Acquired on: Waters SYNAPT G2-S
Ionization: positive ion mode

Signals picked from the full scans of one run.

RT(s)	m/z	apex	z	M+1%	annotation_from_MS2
217	125.0959	1.2e4	-	-
217	203.1088	8.1e3	-	-
217	393.1861	7.4e3	-	-
217	345.1491	5.7e3	-	-
217	253.1414	5.5e3	-	-
217	321.1297	4.8e3	-	-
222	251.1606	6.6e4	-	-
222	237.1466	1.1e4	-	-
222	291.1185	7.8e3	-	-
222	191.1423	7.6e3	-	-
222	219.1370	6.6e3	-	-
225	278.1349	1.9e5	1	13
225	413.2120	6.0e4	-	-
225	413.1392	2.0e4	-	-
225	238.1431	1.8e4	-	-
225	163.1115	1.7e4	-	-
225	237.1084	1.0e4	-	-
225	295.1862	9.1e3	-	-
225	193.0843	7.3e3	-	-
225	455.1853	5.5e3	-	-
225	277.1407	3.9e3	-	-
225	283.1501	3.7e3	-	-
230	280.1505	1.5e4	-	-
230	799.1651	1.4e4	-	-
230	256.1532	6.8e3	-	-
230	235.0934	4.5e3	-	-
230	163.0740	4.0e3	-	-
234	269.1711	3.4e4	1	14
234	411.1602	2.9e4	-	-
234	357.1862	1.3e4	-	-
234	209.1159	1.3e4	-	-
234	247.1308	9.5e3	-	-
234	239.1246	8.9e3	-	-
234	425.1753	7.9e3	-	-
234	471.1237	3.0e3	-	-
239	238.1040	4.0e4	1	11
239	294.1301	1.1e4	-	-
239	295.1501	8.6e3	-	-
239	395.2011	6.5e3	-	-
239	165.0903	5.7e3	-	-
242	385.1810	1.7e4	1	18
242	275.1239	1.0e4	-	-
242	121.0649	5.8e3	-	-
242	207.1368	4.4e3	-	-
246	409.1807	2.9e5	1	17	C19H30NaO8+
246	303.1298	1.0e5	-	-
246	195.0986	7.0e4	-	-
246	175.1478	5.0e4	-	-
246	133.1010	2.7e4	-	-
246	233.1503	1.9e4	-	-
246	383.1656	1.1e4	-	-
246	119.0854	1.0e4	-	-
246	109.1011	1.0e4	-	-
246	755.3650	1.0e4	-	-
246	311.1809	9.1e3	-	-
246	193.1579	7.8e3	-	-
246	252.1200	5.4e3	-	-
246	369.1880	4.6e3	-	-
246	211.1681	3.8e3	-	-
251	293.1343	1.2e5	-	-
251	235.1317	1.7e4	-	-
251	473.1020	9.8e3	-	-
251	267.1550	9.2e3	1	22
251	223.1300	7.9e3	-	-
251	253.1413	7.1e3	-	-
251	217.1213	7.0e3	-	-
251	181.0856	5.9e3	-	-
251	149.0592	4.6e3	-	-
251	397.1808	4.3e3	-	-
251	189.1268	4.0e3	-	-
255	292.1502	6.8e5	-	-
255	252.1581	2.8e5	-	-	C14H22NO3+
255	177.1267	7.9e4	-	-
255	308.1451	3.4e4	-	-
255	135.1167	3.0e4	-	-
255	149.1322	2.8e4	-	-
255	195.1370	1.6e4	-	-
255	263.1251	1.1e4	-	-
255	159.1164	7.3e3	-	-
255	151.1112	5.4e3	-	-
255	301.1599	4.6e3	-	-
255	135.0803	3.8e3	-	-
260	255.0639	6.4e5	-	-
260	257.0786	3.7e4	-	-
263	249.1449	2.4e4	-	-
263	449.1751	1.9e4	-	-
263	267.1189	1.6e4	-	-
263	323.1811	1.5e4	-	-
263	411.1598	1.0e4	-	-
263	306.1302	5.7e3	-	-
263	137.0958	5.2e3	-	-
263	265.1036	5.2e3	-	-
263	165.0901	4.9e3	-	-
263	288.1191	3.8e3	-	-
268	397.1805	2.6e5	-	-
268	291.1550	1.8e4	-	-
268	247.0917	8.9e3	-	-
268	419.1656	8.1e3	-	-
268	387.1956	7.3e3	-	-
268	253.1400	6.7e3	-	-
268	277.1398	6.2e3	-	-
268	261.1099	5.1e3	-	-
268	164.1066	4.8e3	-	-
268	325.1431	4.5e3	-	-
268	785.3915	3.8e3	-	-
272	265.1404	1.2e4	-	-
272	233.1519	4.4e3	-	-
275	457.2009	8.6e3	1	27
275	371.1646	7.8e3	-	-
275	281.1708	3.8e3	-	-
275	415.1922	3.1e3	-	-
280	411.1957	1.2e4	-	-
280	290.1352	6.3e3	-	-
280	367.0193	3.5e3	-	-
284	223.0931	2.5e4	-	-
284	249.1452	2.2e4	-	-
284	165.0906	1.1e4	-	-
284	239.0578	7.7e3	-	-
284	267.1185	7.4e3	-	-
284	245.0746	5.4e3	-	-
284	453.2062	4.2e3	-	-
289	280.1508	1.3e4	-	-
289	271.0586	1.2e4	-	-
289	309.1292	7.4e3	-	-
289	799.1654	4.7e3	-	-
289	371.2020	3.1e3	-	-
292	207.0987	1.7e4	-	-
292	407.1648	1.6e4	1	23
292	223.1296	1.5e4	-	-
292	351.0148	8.8e3	1	15
292	147.1169	7.1e3	-	-
292	165.1269	5.8e3	-	-
292	401.1739	3.1e3	-	-
301	308.1455	1.1e4	-	-
301	113.9638	3.5e3	-	-
305	251.1607	5.1e4	1	12
309	234.1476	7.6e4	-	-	C14H20NO2+
309	149.0594	7.1e4	-	-	C9H9O2+
313	265.1399	8.1e3	-	-
318	209.1162	4.7e3	-	-
322	237.1451	4.4e4	-	-
326	225.1090	1.3e5	-	-
334	771.3700	5.0e3	-	-
334	843.0914	4.3e3	-	-
343	813.4059	3.4e3	-	-
348	789.4074	6.2e4	-	-
351	814.6927	4.5e3	-	-
351	842.4229	3.9e3	-	-
356	846.4105	4.0e3	-	-
356	849.4230	3.9e3	-	-
364	251.1605	4.8e5	-	-
364	344.1505	1.6e4	-	-
364	121.1010	7.5e3	-	-
364	847.4683	4.7e3	-	-
369	271.0584	1.2e5	-	-
369	848.4169	9.5e3	-	-
369	848.3711	7.9e3	-	-
369	849.7330	5.2e3	-	-
369	814.3964	4.6e3	-	-
369	847.8349	3.8e3	-	-
369	848.2644	3.2e3	-	-
369	847.5983	3.2e3	-	-
378	279.1551	2.0e4	-	-
386	439.1904	4.5e4	-	-
386	181.0852	3.0e4	-	-
386	237.1472	1.9e4	-	-
386	135.0803	1.4e4	-	-
386	384.2719	1.4e4	-	-
386	135.1165	1.3e4	-	-
386	323.1808	3.1e3	-	-
390	394.1466	3.9e4	-	-
390	395.2008	3.8e4	-	-
394	235.1310	7.9e3	-	-
394	223.1298	7.3e3	-	-
394	293.1338	6.5e3	-	-
394	437.2115	6.0e3	-	-
394	365.1911	5.8e3	-	-
394	337.1596	5.7e3	-	-
394	251.1239	5.0e3	-	-
394	245.1504	4.7e3	-	-
394	147.1163	4.1e3	-	-
394	451.1893	3.6e3	-	-
394	395.2369	3.5e3	-	-
394	319.1496	3.3e3	-	-
394	145.1008	2.9e3	-	-
399	397.2167	1.7e5	1	18
399	411.1954	1.4e4	-	-
399	423.1953	1.1e4	-	-
399	263.1605	1.1e4	-	-
399	251.1603	7.7e3	-	-
399	159.1165	6.1e3	-	-
399	213.1833	5.7e3	-	-
399	813.4535	4.5e3	-	-
399	173.1318	4.3e3	-	-
399	303.1549	4.3e3	-	-
399	383.2732	3.7e3	-	-
399	177.1632	3.7e3	-	-
399	391.2057	3.5e3	-	-
403	221.1500	4.0e4	-	-
403	351.2117	3.1e4	1	19
